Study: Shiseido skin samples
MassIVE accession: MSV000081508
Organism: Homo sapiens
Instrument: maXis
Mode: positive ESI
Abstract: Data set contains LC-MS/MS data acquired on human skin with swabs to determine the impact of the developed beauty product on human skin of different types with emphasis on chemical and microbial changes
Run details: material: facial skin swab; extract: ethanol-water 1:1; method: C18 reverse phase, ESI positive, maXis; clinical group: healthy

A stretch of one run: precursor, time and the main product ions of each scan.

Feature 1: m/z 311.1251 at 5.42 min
311.1270 : 999
309.1428 : 47
295.2150 : 75
290.8911 : 39
289.0233 : 59
275.8097 : 22
269.0281 : 25
268.2628 : 269
268.0751 : 40
267.9171 : 17
252.2700 : 59
252.1774 : 57
220.8776 : 37
181.0782 : 63
160.9467 : 51
107.0851 : 60

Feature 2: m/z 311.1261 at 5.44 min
311.1268 : 999
304.7919 : 122
302.0837 : 61
298.1757 : 144
293.2117 : 97
283.9006 : 107
273.9002 : 119
268.2681 : 273
249.9400 : 103
237.0918 : 64
217.1002 : 85
182.8351 : 14
142.9365 : 117
135.0772 : 101

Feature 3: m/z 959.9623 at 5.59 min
959.9692 : 999
889.0887 : 97
851.6203 : 73
836.6921 : 77
834.7802 : 69
786.6847 : 108
771.0525 : 121
766.8840 : 71
732.4526 : 68
661.2798 : 91
502.3314 : 122
452.2943 : 71
424.2088 : 92
418.2572 : 70
394.2032 : 66
339.2376 : 77
303.1560 : 74
253.2188 : 68
227.1729 : 144
133.0842 : 151
115.0734 : 112
87.0466 : 110

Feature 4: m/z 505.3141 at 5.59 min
505.3148 : 999
503.3360 : 134
502.8269 : 89
502.3145 : 102
481.2816 : 57
295.8718 : 47
293.2024 : 59
249.1837 : 94
245.1528 : 54
239.1513 : 55
205.1457 : 50
191.1544 : 51
191.1265 : 74
189.1437 : 51
177.1128 : 94
147.1009 : 149
133.0854 : 137
131.1035 : 66
117.0928 : 159
103.0759 : 207
89.0575 : 49
85.0659 : 59

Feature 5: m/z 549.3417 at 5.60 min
549.3445 : 999
547.3002 : 74
546.3188 : 78
526.9904 : 76
525.9979 : 95
525.3169 : 103
479.0242 : 88
476.3055 : 101
472.1441 : 119
445.7185 : 76
369.3362 : 107
293.2067 : 75
266.1024 : 80
227.1458 : 74
177.1103 : 126
161.1147 : 88
133.0877 : 163
131.0687 : 116
117.0926 : 82
107.0687 : 102
103.0811 : 90
89.0582 : 131

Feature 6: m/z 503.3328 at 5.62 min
501.3197 : 483
501.2783 : 407
500.7932 : 349
466.7806 : 568
428.8427 : 449
403.2420 : 355
356.8005 : 331
282.9016 : 392
225.0396 : 349
205.1607 : 328
194.1307 : 419
191.1256 : 507
149.1184 : 346
147.1042 : 471
133.0845 : 835
131.1055 : 413
118.0944 : 507
117.0888 : 571
103.0753 : 999
89.0860 : 404
89.0583 : 468
87.0507 : 537

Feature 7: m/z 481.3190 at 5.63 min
479.2871 : 999
478.3019 : 123
428.8552 : 142
376.8438 : 138
327.2009 : 124
291.1623 : 175
252.1676 : 130
246.1649 : 138
237.1761 : 181
234.8622 : 164
234.2659 : 172
231.1380 : 141
229.0716 : 175
205.1419 : 194
187.1116 : 122
179.1165 : 124
172.1117 : 123
158.0929 : 166
147.1033 : 251
133.0853 : 391
117.0928 : 656
103.0756 : 347

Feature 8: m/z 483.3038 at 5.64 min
483.2968 : 999
481.2944 : 193
480.7967 : 96
480.2921 : 121
465.8240 : 84
455.9970 : 90
440.7452 : 98
428.8572 : 99
428.2832 : 101
406.2491 : 101
383.2130 : 87
258.0320 : 96
253.1420 : 85
245.1583 : 99
191.1299 : 95
187.0990 : 103
178.1119 : 90
177.1112 : 139
165.1073 : 111
161.1222 : 88
117.0947 : 139
103.0765 : 143

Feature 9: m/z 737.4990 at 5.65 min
737.5031 : 999
719.4268 : 34
697.3839 : 50
691.7081 : 42
647.2401 : 47
627.5009 : 45
586.7737 : 38
540.2834 : 50
525.8666 : 54
429.2230 : 41
379.1866 : 36
327.2396 : 32
274.1942 : 36
211.0019 : 33
201.1782 : 36
178.1187 : 40
177.1131 : 40
157.0997 : 33
147.1001 : 40
133.0910 : 97
117.0938 : 54
89.0578 : 46

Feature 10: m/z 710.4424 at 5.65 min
710.4395 : 999
708.9199 : 87
708.4532 : 215
707.9525 : 299
707.4413 : 113
695.4483 : 99
670.5556 : 88
652.7953 : 78
626.3821 : 80
607.0834 : 89
465.0426 : 90
451.4513 : 80
368.3727 : 80
299.2428 : 83
253.1581 : 94
243.1227 : 124
199.0720 : 83
177.1071 : 129
161.1152 : 131
147.0995 : 138
117.0960 : 153
103.0741 : 144

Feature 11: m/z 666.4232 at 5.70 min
666.4202 : 999
664.4579 : 105
663.9378 : 194
578.2838 : 44
567.3467 : 57
564.9734 : 46
541.2373 : 58
487.5531 : 51
483.1850 : 59
363.2386 : 46
233.0235 : 51
229.1435 : 49
223.1584 : 46
207.0670 : 46
201.1274 : 57
150.0965 : 44
148.1066 : 48
133.0887 : 108
133.0667 : 46
117.1090 : 61
117.0890 : 87
115.0805 : 45

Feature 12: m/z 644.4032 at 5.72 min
644.4036 : 999
642.8814 : 58
642.4256 : 72
641.9235 : 109
641.5579 : 62
641.3796 : 123
574.9941 : 61
572.7751 : 83
533.7721 : 63
530.3160 : 72
508.3361 : 72
431.0957 : 79
388.8411 : 66
380.8445 : 76
191.1241 : 63
175.1072 : 55
147.1012 : 137
133.0859 : 95
131.1067 : 102
129.0900 : 61
117.0894 : 126
103.0762 : 285

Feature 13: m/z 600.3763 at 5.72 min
600.3763 : 999
598.4128 : 66
597.9000 : 79
597.3679 : 67
465.8206 : 41
461.2669 : 53
445.2721 : 53
424.2231 : 40
421.2426 : 45
340.3940 : 47
267.1730 : 44
216.1294 : 47
179.1185 : 42
147.0999 : 56
133.0876 : 38
131.1111 : 47
127.0747 : 37
117.0899 : 176
115.0754 : 37
109.1005 : 45
103.0767 : 118
89.0605 : 64

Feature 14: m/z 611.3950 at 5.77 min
609.3333 : 582
600.8282 : 588
555.0141 : 576
505.6049 : 674
503.7486 : 821
483.3089 : 711
359.2169 : 595
343.1882 : 515
323.1503 : 644
319.1182 : 509
316.9950 : 545
289.1309 : 680
287.1915 : 527
255.1561 : 521
250.9608 : 545
227.2070 : 674
191.1231 : 564
177.1127 : 613
176.1334 : 999
165.1100 : 552
161.1134 : 539
103.0751 : 558

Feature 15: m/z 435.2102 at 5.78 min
435.2111 : 999
433.2613 : 51
433.1584 : 41
425.2188 : 41
408.1541 : 49
407.0184 : 56
398.8922 : 56
387.9223 : 63
365.1431 : 96
322.8851 : 72
322.1426 : 142
321.1798 : 67
321.1423 : 511
320.7123 : 47
312.3524 : 54
305.2037 : 71
293.2256 : 41
282.1588 : 67
224.0925 : 61
221.0536 : 357
116.0837 : 52
115.0736 : 106

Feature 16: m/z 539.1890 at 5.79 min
539.1912 : 999
537.3205 : 75
535.9503 : 120
534.3161 : 101
523.7974 : 104
515.3169 : 100
467.2420 : 82
452.7548 : 75
341.1680 : 72
337.2216 : 84
307.1895 : 99
217.1208 : 76
209.1250 : 80
195.0923 : 110
161.1149 : 115
148.1073 : 102
142.0319 : 96
133.1323 : 84
133.0872 : 82
129.0952 : 79
117.0928 : 86
87.0805 : 98

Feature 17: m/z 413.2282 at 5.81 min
411.3276 : 150
405.1672 : 130
389.8635 : 189
389.1622 : 165
386.1888 : 136
386.1618 : 271
383.8569 : 217
368.1767 : 181
350.3420 : 130
280.1787 : 155
266.1744 : 132
247.1515 : 132
233.0690 : 142
225.0086 : 158
154.9346 : 160
143.0828 : 160
143.0333 : 155
116.0789 : 231
115.0757 : 999
114.0283 : 189
91.0804 : 191
91.0566 : 174

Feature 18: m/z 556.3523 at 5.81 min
556.3465 : 999
554.8312 : 59
553.3299 : 64
525.2073 : 78
519.2702 : 57
501.2882 : 60
420.3355 : 94
303.1798 : 66
285.1673 : 62
238.1643 : 57
213.1091 : 97
205.1442 : 162
187.0791 : 62
161.1370 : 65
147.0999 : 160
133.0869 : 70
131.1059 : 117
131.0572 : 67
117.0888 : 112
109.1010 : 75
103.1028 : 60
103.0773 : 186

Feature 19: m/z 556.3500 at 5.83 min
556.3510 : 999
554.3594 : 98
524.8145 : 117
519.2832 : 94
508.2794 : 110
496.2218 : 107
496.1304 : 92
489.2933 : 98
477.2978 : 94
457.0879 : 99
409.8317 : 128
408.8945 : 115
399.8700 : 99
365.1346 : 92
335.8464 : 94
287.1841 : 93
268.1979 : 147
266.1733 : 95
213.9681 : 92
118.0946 : 119
117.0904 : 131
85.1080 : 116

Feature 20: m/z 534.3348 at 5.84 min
534.3355 : 999
531.8241 : 154
531.3347 : 148
521.3006 : 105
516.0485 : 103
488.8339 : 110
486.0907 : 121
472.3028 : 121
399.3642 : 135
398.8654 : 143
345.2651 : 100
344.1844 : 144
309.2785 : 158
298.1999 : 110
291.8743 : 103
227.1280 : 121
187.1092 : 131
161.1223 : 96
147.1010 : 220
133.0822 : 152
131.1050 : 225
117.0927 : 272

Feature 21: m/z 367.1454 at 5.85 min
367.1461 : 999
365.2701 : 291
359.8823 : 152
358.8981 : 168
346.3677 : 106
327.1967 : 217
305.1973 : 111
296.8276 : 131
287.1884 : 288
285.1871 : 157
280.1890 : 166
279.1875 : 231
273.0972 : 224
271.1259 : 120
269.1817 : 157
268.1620 : 251
264.0925 : 152
261.1722 : 727
259.0708 : 240
227.1238 : 275
213.1167 : 362
206.1183 : 291

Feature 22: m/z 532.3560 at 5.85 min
532.3489 : 676
530.0063 : 389
529.3607 : 400
507.4986 : 533
492.4659 : 474
449.8333 : 433
415.2896 : 430
395.4799 : 397
385.8873 : 441
364.2971 : 433
346.2510 : 378
344.8308 : 404
339.2352 : 393
307.6716 : 378
281.6936 : 386
253.1445 : 422
238.1493 : 378
223.1580 : 577
161.1171 : 411
127.0945 : 444
117.0925 : 999
103.0746 : 786

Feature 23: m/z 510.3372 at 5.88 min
508.2417 : 357
507.9989 : 297
507.4977 : 999
498.4827 : 278
495.9883 : 322
484.7765 : 310
453.0941 : 278
449.1369 : 262
432.2640 : 300
330.3795 : 310
313.1714 : 386
310.8648 : 269
299.1840 : 247
296.9885 : 275
245.1524 : 262
231.0854 : 291
223.1039 : 247
163.1004 : 269
147.1005 : 664
145.1101 : 319
117.0925 : 983
101.0593 : 316

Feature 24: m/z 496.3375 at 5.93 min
488.8356 : 465
467.8956 : 620
459.8020 : 529
438.8041 : 508
423.8843 : 577
400.8106 : 577
372.8415 : 454
369.8866 : 614
329.8813 : 513
311.8870 : 411
285.0597 : 406
284.8629 : 492
246.9220 : 449
246.1233 : 438
227.2026 : 823
217.0779 : 465
185.1213 : 465
184.0779 : 999
161.1160 : 588
139.1068 : 513
113.9880 : 593
103.0739 : 502

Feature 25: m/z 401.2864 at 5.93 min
401.2881 : 999
399.3585 : 66
399.2906 : 47
399.2473 : 51
399.2340 : 57
372.2331 : 55
363.1832 : 49
354.2281 : 137
349.8752 : 45
342.2287 : 54
339.2692 : 51
335.1851 : 49
304.1876 : 60
296.2917 : 101
287.2039 : 62
282.2960 : 40
271.0474 : 54
241.1918 : 45
224.0715 : 38
196.0534 : 40
142.0201 : 42
119.0864 : 46

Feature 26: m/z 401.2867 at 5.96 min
401.2873 : 999
399.2647 : 136
399.2365 : 129
399.1819 : 894
392.4740 : 162
382.8815 : 166
367.8626 : 113
354.8819 : 117
323.8841 : 152
319.9024 : 236
305.1673 : 132
303.1927 : 407
296.2948 : 514
292.1653 : 156
285.1786 : 154
283.8495 : 187
282.2780 : 115
269.1779 : 162
253.1385 : 134
207.1184 : 117
167.0789 : 154
162.0396 : 210

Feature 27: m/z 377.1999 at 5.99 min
366.0391 : 40
359.2882 : 65
357.2916 : 54
339.2820 : 43
335.1846 : 32
330.3775 : 41
322.2368 : 52
315.8398 : 46
304.0174 : 49
298.9226 : 27
298.2444 : 179
297.2404 : 999
295.8818 : 41
285.8260 : 38
277.1221 : 41
266.2600 : 35
247.0588 : 54
221.0520 : 106
147.0796 : 39
129.0475 : 48
121.1059 : 34
101.0773 : 46

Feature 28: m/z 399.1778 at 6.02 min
399.1788 : 999
397.3306 : 117
397.2935 : 517
390.4425 : 48
377.2035 : 149
343.2021 : 97
340.2545 : 48
335.2056 : 63
328.8393 : 63
327.3365 : 124
298.7608 : 85
297.3098 : 99
296.2968 : 83
292.8987 : 95
279.1282 : 68
266.8401 : 106
262.9108 : 105
258.8854 : 68
256.9728 : 51
252.1968 : 50
247.0952 : 74
181.0151 : 83

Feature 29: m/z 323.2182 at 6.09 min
323.2211 : 999
321.2311 : 63
272.9286 : 97
259.2401 : 71
191.1767 : 75
137.1338 : 164

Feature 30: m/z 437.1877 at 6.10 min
437.1886 : 999
435.2148 : 165
421.1822 : 159
419.1826 : 163
391.2136 : 58
383.1523 : 77
376.2503 : 72
375.2410 : 289
365.1429 : 50
357.2435 : 98
335.1258 : 90
331.2153 : 169
301.1762 : 54
287.1925 : 175
273.1358 : 60
261.1716 : 125
243.1609 : 153
241.1455 : 86
239.1237 : 57
235.0357 : 55
232.9347 : 62
223.1586 : 51

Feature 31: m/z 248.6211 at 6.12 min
247.0896 : 98
241.9520 : 54
240.9531 : 54
240.9376 : 70
237.0302 : 110
235.0073 : 99
232.9496 : 103
231.9553 : 76
229.9919 : 80
216.9776 : 999
211.0126 : 82
198.9688 : 596
196.9262 : 42
190.9618 : 59
188.9265 : 54
183.9535 : 75
182.2283 : 22
180.9571 : 887
163.9517 : 59
162.9487 : 628
102.9292 : 48
101.0937 : 58

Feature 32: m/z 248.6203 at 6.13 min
237.0149 : 110
234.9926 : 75
232.0748 : 64
229.9914 : 99
222.9476 : 109
218.9793 : 168
216.9800 : 999
214.9426 : 64
209.0031 : 76
198.9658 : 214
191.1806 : 77
180.9598 : 229
162.9475 : 766
136.9275 : 115
124.0870 : 79
105.0316 : 154
102.9723 : 41
101.0966 : 754
83.0877 : 229

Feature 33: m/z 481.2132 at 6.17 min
481.2138 : 999
420.2757 : 42
419.2721 : 246
402.2611 : 36
401.2564 : 133
375.2382 : 165
359.1835 : 46
357.2434 : 62
349.2327 : 51
332.2257 : 37
331.2137 : 90
287.1849 : 117
269.1953 : 44
269.1840 : 40
261.1718 : 150
259.1548 : 52
243.1617 : 112
225.1520 : 79
223.1374 : 44
161.0653 : 38
136.0760 : 40
133.1055 : 36

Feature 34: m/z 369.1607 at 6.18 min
367.2582 : 482
367.2261 : 363
367.2057 : 320
351.1474 : 815
349.1844 : 431
345.2107 : 756
331.2151 : 312
321.1187 : 192
293.2534 : 235
271.9468 : 256
228.9020 : 282
220.9406 : 410
209.9581 : 235
208.9640 : 320
192.9417 : 235
192.8793 : 201
191.9626 : 260
190.9530 : 999
172.9421 : 487
154.9294 : 414
136.9232 : 666
127.1448 : 576

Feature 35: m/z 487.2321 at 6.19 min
487.2311 : 999
485.2582 : 37
485.2080 : 92
484.2102 : 44
474.2574 : 42
430.9127 : 29
423.2687 : 42
411.3343 : 31
407.3318 : 35
407.2710 : 51
379.8607 : 27
378.0141 : 28
371.8712 : 38
367.2722 : 32
339.1684 : 50
335.2368 : 31
333.2144 : 31
330.3966 : 30
309.2708 : 28
189.0943 : 26
142.9312 : 37
137.1284 : 32

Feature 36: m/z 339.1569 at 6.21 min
339.1532 : 539
337.1033 : 121
328.1862 : 110
312.0446 : 39
305.2283 : 179
305.0649 : 62
296.2897 : 999
290.8963 : 151
284.8471 : 174
272.9943 : 144
259.0744 : 147
248.9415 : 179
231.8913 : 282
142.9385 : 335

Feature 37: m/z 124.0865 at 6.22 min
124.0877 : 999
87.9978 : 149

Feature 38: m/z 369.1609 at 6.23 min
369.1586 : 734
367.3531 : 590
367.2309 : 424
367.1963 : 583
353.3615 : 840
350.2296 : 515
348.0998 : 726
339.0919 : 197
335.0557 : 106
310.3042 : 553
295.1135 : 613
255.2243 : 530
208.9574 : 272
190.9560 : 999
172.9373 : 507
165.0640 : 605
136.9224 : 620

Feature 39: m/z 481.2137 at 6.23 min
481.2113 : 999
478.9731 : 195
467.3040 : 160
434.3440 : 160
420.2754 : 253
401.2653 : 203
387.2156 : 203
376.2459 : 191
371.4356 : 213
358.2357 : 171
357.2157 : 155
349.2188 : 175
349.1745 : 158
322.8699 : 203
313.2003 : 257
287.1940 : 249
281.2129 : 180
244.1709 : 221
241.1461 : 345
173.1275 : 201
154.0898 : 155
133.0824 : 223

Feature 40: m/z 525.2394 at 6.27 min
525.2396 : 999
510.9419 : 25
446.2864 : 31
445.2806 : 158
419.2701 : 68
413.8453 : 21
412.3261 : 21
401.2560 : 48
375.2416 : 39
358.8528 : 23
357.2294 : 27
331.2201 : 43
313.2061 : 36
309.2802 : 29
305.1990 : 20
295.8854 : 29
287.1954 : 32
286.8112 : 21
262.1837 : 22
261.1766 : 63
251.0780 : 24
221.1391 : 21

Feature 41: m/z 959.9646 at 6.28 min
959.9559 : 999
956.5897 : 361
951.4980 : 232
948.8214 : 232
946.9385 : 266
941.7032 : 201
812.4883 : 280
745.5797 : 211
743.6855 : 331
721.0587 : 283
719.4532 : 276
704.1799 : 293
681.2030 : 402
646.7210 : 208
601.0726 : 218
579.3468 : 228
507.2594 : 256
496.4876 : 334
306.1786 : 225
290.0016 : 338
233.0704 : 409
221.0658 : 222

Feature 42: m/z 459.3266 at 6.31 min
459.3264 : 999
457.3029 : 54
450.2545 : 79
448.2020 : 59
442.1938 : 110
434.1847 : 73
434.1611 : 60
427.1985 : 71
416.2089 : 54
403.3305 : 61
394.7517 : 91
385.2658 : 67
365.2407 : 58
351.3595 : 71
334.3615 : 97
333.8441 : 76
306.2308 : 70
293.9164 : 54
277.0135 : 66
258.0730 : 65
223.0656 : 58
107.0895 : 99

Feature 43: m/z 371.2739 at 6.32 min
369.2305 : 193
368.8695 : 284
343.2427 : 295
329.8533 : 999
326.8644 : 233
320.8494 : 471
306.9115 : 341
296.2006 : 380
292.3356 : 602
290.8952 : 607
283.2579 : 375
281.2444 : 596
263.2366 : 233
260.9177 : 505
248.9347 : 369
233.1006 : 307
229.1458 : 454
153.1282 : 607
149.1315 : 664

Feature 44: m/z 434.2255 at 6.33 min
434.2267 : 999
432.2150 : 118
431.2562 : 87
417.3568 : 152
416.2195 : 383
414.0087 : 114
397.2506 : 107
383.1330 : 77
379.1578 : 115
366.8661 : 121
357.3842 : 99
351.6935 : 101
327.1969 : 73
312.3000 : 91
306.0638 : 100
255.8758 : 72
232.0792 : 107
228.0531 : 89
227.0893 : 89
226.9340 : 102
218.0999 : 81
189.0845 : 80

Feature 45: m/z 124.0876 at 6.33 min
124.0866 : 999
83.0493 : 182

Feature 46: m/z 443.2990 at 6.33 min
443.2984 : 999
441.5413 : 67
440.9806 : 82
434.7609 : 51
423.0139 : 63
401.1716 : 59
399.1745 : 53
398.9399 : 61
387.1787 : 63
383.2924 : 47
375.3588 : 92
368.8634 : 84
346.2195 : 60
316.9967 : 47
303.1933 : 65
293.0834 : 44
266.1289 : 43
249.0569 : 65
246.0002 : 48
216.0294 : 51
193.1453 : 56
117.0921 : 47

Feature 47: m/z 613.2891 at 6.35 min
613.2924 : 999
610.8607 : 56
599.8787 : 56
533.3465 : 185
531.6174 : 93
515.4845 : 61
504.3238 : 64
489.3016 : 79
438.3764 : 64
431.3472 : 53
422.2329 : 64
422.1119 : 56
403.3308 : 78
375.2353 : 89
374.2554 : 59
350.3918 : 52
313.2149 : 86
279.1001 : 55
277.0921 : 77
233.0678 : 125
189.0469 : 76
130.0968 : 64

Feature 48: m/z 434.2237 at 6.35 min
434.2243 : 999
432.2488 : 89
417.2221 : 133
416.3415 : 102
416.2122 : 529
413.0069 : 69
409.7372 : 65
401.1660 : 65
397.7910 : 73
365.1563 : 93
358.2623 : 74
353.8815 : 70
314.8127 : 68
311.2927 : 163
302.0806 : 66
281.8469 : 81
277.0907 : 70
256.9369 : 67
238.0866 : 65
209.1883 : 62
207.0431 : 73
97.0264 : 87

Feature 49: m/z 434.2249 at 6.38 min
434.2240 : 999
428.2431 : 49
418.2235 : 51
417.2173 : 63
416.2131 : 316
404.7280 : 72
403.1744 : 48
387.2024 : 44
379.3195 : 51
372.6823 : 74
371.1925 : 64
364.3650 : 48
358.9859 : 48
348.9698 : 72
347.6767 : 64
331.2073 : 62
312.8342 : 43
308.1897 : 61
293.1483 : 53
290.8940 : 117
284.0643 : 54
280.2008 : 49

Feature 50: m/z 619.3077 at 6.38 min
619.3090 : 999
617.3612 : 211
617.2725 : 133
615.8674 : 117
603.2015 : 123
586.6536 : 145
514.8398 : 136
505.8156 : 110
499.3883 : 112
499.3525 : 145
493.9954 : 104
480.7405 : 108
437.3302 : 137
369.2185 : 118
366.1828 : 112
290.9231 : 123
287.9543 : 211
283.2729 : 110
253.2185 : 544
221.1308 : 107
177.1174 : 117
91.0670 : 141

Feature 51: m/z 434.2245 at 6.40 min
434.2224 : 999
417.2141 : 320
416.2706 : 95
416.2247 : 239
415.1912 : 74
399.8456 : 76
373.9474 : 78
369.1720 : 73
360.3828 : 79
356.1505 : 76
336.1906 : 55
323.2601 : 54
318.0988 : 64
315.2205 : 59
294.9188 : 65
293.1405 : 79
284.1319 : 104
278.9289 : 58
263.9183 : 87
228.1020 : 90
182.0964 : 80
161.0438 : 121

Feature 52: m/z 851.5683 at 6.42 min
851.5690 : 999
848.5869 : 196
814.0707 : 192
793.4156 : 181
755.5148 : 149
736.8115 : 156
728.4586 : 194
724.7286 : 169
715.0651 : 154
705.4725 : 192
638.4189 : 164
557.0275 : 160
556.2863 : 175
548.7813 : 226
530.8000 : 201
509.7193 : 220
508.7767 : 186
432.8249 : 179
355.8003 : 233
252.1816 : 201
247.1325 : 222
222.1609 : 190

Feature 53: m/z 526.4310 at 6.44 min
526.4333 : 497
516.9916 : 222
514.1617 : 205
510.4037 : 748
509.4105 : 999
505.2791 : 207
419.3256 : 189
413.2602 : 274
409.1684 : 213
365.7004 : 238
347.2801 : 218
276.2256 : 301
275.2122 : 406
225.2178 : 189
223.1005 : 303
216.0578 : 180
204.1694 : 203
203.1645 : 620
161.1152 : 199
132.1097 : 185
131.1109 : 195
87.0476 : 205

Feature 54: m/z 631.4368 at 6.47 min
631.4365 : 999
608.8473 : 66
608.3585 : 106
596.2625 : 65
507.3151 : 61
477.3221 : 70
429.2763 : 72
415.3721 : 80
413.2504 : 70
335.6871 : 75
326.2313 : 64
325.2353 : 112
313.1981 : 74
289.0820 : 61
288.1582 : 67
228.1984 : 66
228.1457 : 73
227.2024 : 225
177.1139 : 97
147.1019 : 72
103.0757 : 74
89.0604 : 72

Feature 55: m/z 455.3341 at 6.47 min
455.3361 : 999
453.2919 : 110
452.2017 : 49
443.7507 : 56
434.7896 : 32
433.1932 : 45
405.2880 : 46
333.1209 : 41
330.8858 : 32
315.1583 : 35
306.9182 : 30
300.9176 : 54
295.2245 : 52
293.2746 : 48
292.8450 : 37
289.1012 : 35
281.2504 : 43
203.9492 : 49
193.9482 : 66
182.0323 : 57
136.0148 : 39
93.0708 : 42

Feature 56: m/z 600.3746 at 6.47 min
600.3826 : 763
598.7019 : 154
597.8703 : 490
597.4081 : 130
597.3409 : 238
582.9022 : 127
519.3135 : 144
496.7869 : 140
491.5953 : 128
479.1778 : 143
415.2488 : 171
403.2128 : 144
364.3170 : 131
287.1387 : 143
283.1752 : 135
261.1486 : 138
228.2011 : 179
227.2010 : 999
211.2070 : 134
194.0954 : 164
177.1151 : 151
114.0611 : 130

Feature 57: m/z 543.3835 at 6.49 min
543.3878 : 999
541.8421 : 270
541.3401 : 312
525.9900 : 255
520.3287 : 263
487.2958 : 305
431.8773 : 283
419.2341 : 312
287.1829 : 275
281.1629 : 270
267.3334 : 444
256.1217 : 263
251.0809 : 615
232.1281 : 283
227.2004 : 367
207.0502 : 320
188.0991 : 307
177.1088 : 354
133.0871 : 486
125.1322 : 268
97.1060 : 337
89.0593 : 459

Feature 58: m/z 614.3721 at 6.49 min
614.3734 : 999
612.4013 : 170
612.3229 : 76
611.9134 : 145
611.3495 : 123
598.4498 : 98
487.3363 : 95
474.1606 : 81
446.2029 : 117
430.2936 : 84
419.2556 : 75
361.2845 : 75
345.2424 : 76
331.8876 : 119
305.2118 : 97
295.2548 : 96
255.2334 : 72
252.0841 : 72
249.0800 : 86
228.2072 : 112
227.1998 : 405
227.0606 : 90

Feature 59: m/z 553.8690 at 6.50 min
536.4099 : 379
531.0124 : 427
525.1147 : 374
471.7948 : 330
463.2514 : 321
459.7539 : 400
458.9135 : 361
440.8462 : 387
401.1719 : 392
383.2475 : 475
371.2228 : 365
363.3049 : 387
348.2179 : 321
321.1489 : 387
296.8301 : 502
249.1357 : 409
233.0711 : 572
227.1977 : 999
193.1196 : 370
133.0879 : 321
103.0857 : 352
89.0600 : 405

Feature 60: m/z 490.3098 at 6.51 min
490.3096 : 999
488.3263 : 82
487.8033 : 98
487.3023 : 109
481.2635 : 59
479.3264 : 42
451.3402 : 37
423.8267 : 39
416.2667 : 40
378.6560 : 43
333.1869 : 86
322.1343 : 38
283.1722 : 40
218.1048 : 40
217.1078 : 41
177.1130 : 159
166.0922 : 56
155.0986 : 74
133.0869 : 133
127.1443 : 36
99.1217 : 41
81.0700 : 39

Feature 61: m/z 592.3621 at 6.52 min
592.3606 : 670
590.3835 : 268
589.3915 : 999
579.1802 : 205
512.7938 : 142
468.2522 : 148
440.3240 : 161
385.9000 : 260
369.6864 : 144
361.1847 : 164
339.9199 : 142
301.1065 : 154
293.1829 : 183
241.0910 : 168
228.2035 : 154
227.1991 : 208
220.9348 : 164
177.1161 : 161
167.1044 : 176
141.0914 : 156
131.0717 : 178
123.0805 : 153

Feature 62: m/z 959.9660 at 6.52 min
957.7495 : 72
957.6294 : 999
956.5936 : 99
903.4987 : 55
873.4661 : 57
844.3826 : 55
713.0204 : 65
712.8530 : 54
671.3652 : 59
646.9032 : 78
613.0947 : 60
599.1230 : 57
590.3915 : 56
589.8315 : 67
580.0844 : 71
525.7360 : 61
522.7253 : 92
514.2657 : 72
453.0024 : 59
352.1382 : 59
351.1383 : 60
151.0724 : 97

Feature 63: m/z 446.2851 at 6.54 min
446.2831 : 999
444.2813 : 81
443.8015 : 127
443.7748 : 132
443.3310 : 75
443.2800 : 53
435.2886 : 60
419.2297 : 53
387.1940 : 123
351.1979 : 72
325.2711 : 58
323.2237 : 60
321.1905 : 59
273.1672 : 53
271.1573 : 60
212.0837 : 52
210.1177 : 101
178.1399 : 59
177.1113 : 100
170.1953 : 53
133.0860 : 188
85.0988 : 56
